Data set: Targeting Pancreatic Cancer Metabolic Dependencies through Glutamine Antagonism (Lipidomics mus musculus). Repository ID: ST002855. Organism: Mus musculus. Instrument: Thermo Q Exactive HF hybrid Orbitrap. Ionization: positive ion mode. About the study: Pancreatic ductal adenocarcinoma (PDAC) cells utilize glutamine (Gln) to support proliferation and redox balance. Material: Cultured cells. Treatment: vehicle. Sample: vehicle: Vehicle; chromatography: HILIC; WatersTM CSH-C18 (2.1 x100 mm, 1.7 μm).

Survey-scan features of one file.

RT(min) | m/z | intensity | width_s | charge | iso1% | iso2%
13.57 | 748.5758 | 5.6e4 | 8 | - | - | -
13.57 | 717.5264 | 3.8e4 | 6 | - | - | -
13.57 | 374.3260 | 2.4e4 | 25 | - | - | -
13.57 | 420.2953 | 1.8e4 | 11 | - | - | -
13.57 | 412.2803 | 1.7e4 | 10 | - | - | -
13.57 | 406.2796 | 1.7e4 | 36 | - | - | -
13.57 | 480.3302 | 1.6e4 | 10 | - | - | -
13.60 | 478.3718 | 2.6e4 | 20 | - | - | -
13.60 | 526.4313 | 2.4e4 | 32 | - | - | -
13.60 | 468.3892 | 2.4e4 | 33 | - | - | -
13.60 | 1512.1705 | 2.3e4 | 10 | - | - | -
13.60 | 1495.1274 | 1.7e4 | 7 | - | - | -
13.62 | 711.5665 | 1.7e5 | 4 | - | - | -
13.62 | 901.5646 | 1.1e5 | 6 | 1 | 47 | -
13.62 | 820.5223 | 1.1e5 | 6 | - | - | -
13.62 | 821.5264 | 9.7e4 | 6 | - | - | -
13.62 | 832.5611 | 8.7e4 | 6 | 1 | 55 | -
13.62 | 804.5730 | 4.7e4 | 6 | - | - | -
13.62 | 779.0737 | 4.2e4 | 6 | - | - | -
13.62 | 935.5594 | 3.7e4 | 10 | - | - | -
13.62 | 537.5240 | 2.8e4 | 7 | - | - | -
13.62 | 612.1638 | 2.4e4 | 31 | - | - | -
13.62 | 758.2214 | 2.2e4 | 35 | - | - | -
13.62 | 783.6092 | 2.1e4 | 7 | - | - | -
13.62 | 504.3527 | 1.9e4 | 11 | - | - | -
13.64 | 631.5656 | 1.3e5 | 7 | 1 | 52 | -
13.64 | 913.5771 | 1.1e5 | 7 | 1 | 58 | -
13.64 | 393.2970 | 9.6e4 | 83 | 1 | 26 | -
13.64 | 371.1008 | 9.1e4 | 81 | 1 | 21 | -
13.64 | 891.5954 | 7.7e4 | 11 | 1 | 48 | -
13.64 | 754.5737 | 6.5e4 | 5 | - | - | -
13.64 | 759.5720 | 6.0e4 | 5 | - | - | -
13.64 | 656.5251 | 3.3e4 | 7 | - | - | -
13.64 | 546.3997 | 2.5e4 | 21 | - | - | -
13.66 | 704.5227 | 1.2e5 | 7 | 1 | 41 | -
13.66 | 878.6735 | 8.6e4 | 6 | - | - | -
13.66 | 806.6261 | 5.0e4 | 5 | - | - | -
13.66 | 764.5195 | 5.0e4 | 8 | - | - | -
13.66 | 388.3417 | 2.9e4 | 29 | - | - | -
13.66 | 642.4406 | 1.4e4 | 11 | - | - | -
